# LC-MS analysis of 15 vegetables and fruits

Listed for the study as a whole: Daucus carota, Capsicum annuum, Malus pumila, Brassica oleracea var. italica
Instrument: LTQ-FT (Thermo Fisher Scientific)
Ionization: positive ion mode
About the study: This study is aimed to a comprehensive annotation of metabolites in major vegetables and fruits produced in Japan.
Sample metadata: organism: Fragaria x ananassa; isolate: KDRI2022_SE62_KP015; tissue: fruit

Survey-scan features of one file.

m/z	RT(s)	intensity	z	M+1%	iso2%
594.911	3257	7.1e3	2	102	-
622.103	3260	4.6e4	2	61	-
1243.202	3260	3.0e4	1	60	-
1189.280	3260	2.7e4	-	-	-
345.548	3260	2.7e4	-	-	-
747.088	3260	2.5e4	-	-	-
309.097	3260	2.2e4	-	-	-
671.961	3260	2.2e4	-	-	-
614.620	3260	2.0e4	-	-	-
690.091	3260	1.6e4	-	-	-
287.055	3260	1.5e4	-	-	-
617.126	3262	7.3e4	-	-	-
839.163	3262	1.0e4	-	-	-
641.393	3266	8.0e3	-	-	-
650.413	3270	4.5e4	1	36	-
509.121	3270	3.1e4	-	-	-
211.096	3270	1.4e4	-	-	-
600.271	3274	3.9e4	1	41	-
967.432	3274	1.3e4	-	-	-
847.080	3274	9.5e3	-	-	-
597.366	3274	8.5e3	-	-	-
745.534	3274	8.4e3	-	-	-
614.741	3278	2.6e4	-	-	-
199.988	3278	8.8e3	-	-	-
271.187	3278	4.5e3	-	-	-
694.441	3283	3.7e4	1	40	-
625.156	3283	3.6e4	-	-	-
891.329	3283	2.8e4	-	-	-
503.336	3288	7.4e4	1	35	-
673.219	3288	2.9e4	-	-	-
485.328	3288	1.5e4	-	-	-
550.323	3296	2.0e4	-	-	-
962.252	3300	1.4e4	-	-	-
687.286	3300	8.4e3	-	-	-
775.979	3303	4.1e4	-	-	-
738.465	3303	3.2e4	1	47	17
685.420	3303	5.6e3	-	-	-
250.209	3303	4.2e3	-	-	-
748.642	3306	2.0e4	-	-	-
270.097	3306	4.8e3	-	-	-
145.049	3306	4.0e3	-	-	-
387.164	3310	6.9e4	1	24	-
225.112	3310	6.4e4	-	-	-
562.952	3310	9.6e3	-	-	-
847.070	3310	8.7e3	-	-	-
600.270	3315	3.9e4	-	-	-
289.091	3320	5.1e3	-	-	-
782.494	3324	1.9e4	1	48	-
227.982	3324	6.5e3	-	-	-
271.187	3324	5.6e3	-	-	-
507.241	3328	1.6e4	-	-	-
967.418	3328	1.2e4	-	-	-
472.311	3328	6.8e3	-	-	-
419.133	3331	5.5e4	-	-	-
590.415	3331	9.9e3	-	-	-
253.085	3331	5.4e3	-	-	-
387.206	3331	3.9e3	-	-	-
549.211	3334	1.9e4	-	-	-
826.516	3334	1.2e4	-	-	-
607.216	3337	1.3e4	-	-	-
577.197	3337	7.3e3	-	-	-
258.079	3340	1.0e4	-	-	-
224.185	3340	6.1e3	-	-	-
250.209	3340	5.6e3	-	-	-
355.228	3340	5.3e3	-	-	-
325.211	3353	9.3e3	-	-	-
537.210	3364	7.7e3	-	-	-
533.222	3371	8.4e4	1	27	-
748.640	3371	2.0e4	-	-	-
327.270	3371	6.8e3	-	-	-
821.323	3374	4.4e4	1	48	-
805.326	3374	4.3e4	-	-	-
392.291	3374	6.2e3	-	-	-
748.646	3386	2.1e4	-	-	-
271.188	3386	5.9e3	-	-	-
235.169	3390	5.7e4	-	-	-
397.221	3390	4.9e4	-	-	-
460.289	3390	2.8e4	-	-	-
446.275	3390	1.7e4	-	-	-
554.094	3396	1.7e4	-	-	-
504.280	3396	1.5e4	-	-	-
584.274	3396	8.8e3	-	-	-
614.356	3404	3.9e3	-	-	-
423.234	3408	1.5e4	-	-	-
371.224	3408	7.5e3	-	-	-
418.280	3412	1.8e4	-	-	-
610.567	3412	1.7e4	-	-	-
1120.615	3412	1.2e4	-	-	-
282.170	3415	8.1e4	1	18	-
675.751	3415	4.3e4	-	-	-
306.170	3415	4.0e4	-	-	-
614.739	3415	3.6e4	-	-	-
287.125	3415	3.0e4	-	-	-
747.089	3415	2.7e4	-	-	-
964.827	3415	2.2e4	-	-	-
831.365	3415	2.1e4	-	-	-
959.679	3415	1.5e4	-	-	-
296.122	3415	1.4e4	-	-	-
310.201	3415	1.4e4	-	-	-
562.953	3415	1.3e4	-	-	-
846.063	3415	1.1e4	-	-	-
583.197	3419	5.2e4	1	28	-
673.221	3419	4.1e4	-	-	-
303.099	3419	2.7e4	-	-	-
614.280	3419	2.5e4	-	-	-
288.159	3419	2.3e4	-	-	-
967.413	3419	2.0e4	-	-	-
613.691	3419	1.6e4	-	-	-
401.114	3419	1.2e4	-	-	-
394.899	3419	9.2e3	-	-	-
274.089	3419	4.8e3	-	-	-
839.164	3422	1.0e4	-	-	-
751.768	3422	1.0e4	-	-	-
392.286	3422	9.2e3	-	-	-
377.217	3426	1.4e4	-	-	-
620.400	3437	1.5e4	-	-	-
371.224	3437	4.7e3	-	-	-
600.079	3446	4.9e4	-	-	-
361.164	3446	2.8e4	-	-	-
522.160	3446	1.4e4	-	-	-
239.211	3455	3.7e3	-	-	-
664.428	3459	1.7e4	-	-	-
748.645	3459	1.5e4	-	-	-
199.988	3459	8.3e3	-	-	-
753.482	3459	6.5e3	-	-	-
227.983	3459	6.1e3	-	-	-
708.453	3463	1.5e4	-	-	-
803.220	3463	1.4e4	-	-	-
196.016	3463	8.0e3	-	-	-
489.356	3466	4.5e4	1	33	-
291.107	3466	5.7e3	-	-	-
796.513	3469	1.2e4	-	-	-
334.295	3472	2.7e4	-	-	-
1124.123	3472	9.6e3	-	-	-
413.215	3472	9.4e3	-	-	-
355.229	3472	8.7e3	-	-	-
378.247	3475	7.2e3	-	-	-
796.502	3480	1.2e4	-	-	-
959.684	3480	1.0e4	-	-	-
383.203	3480	7.8e3	-	-	-
566.319	3483	1.4e4	-	-	-
752.480	3483	1.4e4	-	-	-
614.263	3486	1.8e4	-	-	-
673.386	3486	6.1e3	-	-	-
471.346	3490	1.7e4	-	-	-
533.297	3490	1.0e4	-	-	-
555.278	3490	8.6e3	-	-	-
751.776	3490	8.1e3	-	-	-
840.543	3495	8.1e3	-	-	-
1120.591	3498	9.4e3	-	-	-
749.422	3501	6.0e3	-	-	-
289.091	3503	5.8e3	-	-	-
279.158	3503	4.7e3	-	-	-
987.596	3506	3.6e4	-	-	-
987.931	3506	2.7e4	3	91	-
327.271	3506	7.4e3	-	-	-
840.531	3506	5.8e3	-	-	-
781.476	3512	6.6e4	3	134	-
1171.715	3512	5.2e4	2	138	-
935.276	3512	3.2e4	1	42	-
406.280	3512	1.6e4	-	-	-
922.556	3517	2.7e4	-	-	-
615.789	3517	1.1e4	-	-	-
376.288	3517	6.0e3	-	-	-
453.336	3525	3.1e4	-	-	-
425.340	3525	1.5e4	-	-	-
414.708	3525	1.3e4	-	-	-
668.437	3529	4.5e4	-	-	-
673.390	3529	3.4e4	1	32	-
614.739	3529	2.5e4	-	-	-
612.646	3529	2.0e4	-	-	-
748.642	3529	1.7e4	-	-	-
386.207	3529	1.1e4	-	-	-
751.328	3529	1.0e4	-	-	-
512.373	3529	9.0e3	-	-	-
614.274	3531	1.5e4	-	-	-
841.116	3531	6.2e3	-	-	-
291.107	3531	4.9e3	-	-	-
843.095	3534	1.9e4	-	-	-
224.186	3534	3.9e3	-	-	-
552.259	3539	1.4e4	-	-	-
199.029	3539	9.2e3	-	-	-
505.134	3542	1.9e4	-	-	-
966.122	3542	7.3e3	-	-	-
607.215	3550	6.0e4	1	39	-
485.231	3550	2.6e4	1	30	-
623.187	3550	1.9e4	-	-	-
504.280	3554	4.1e4	1	30	-
696.379	3554	3.3e4	-	-	-
525.210	3554	1.7e4	-	-	-
871.199	3558	8.3e4	-	-	-
871.532	3558	4.8e4	-	-	-
1305.801	3558	2.7e4	-	-	-
509.236	3558	1.9e4	-	-	-
469.243	3558	1.6e4	-	-	-
487.345	3558	9.1e3	-	-	-
381.244	3562	5.1e3	-	-	-
253.085	3562	4.8e3	-	-	-
523.137	3567	2.2e4	-	-	-
311.221	3567	1.7e4	-	-	-
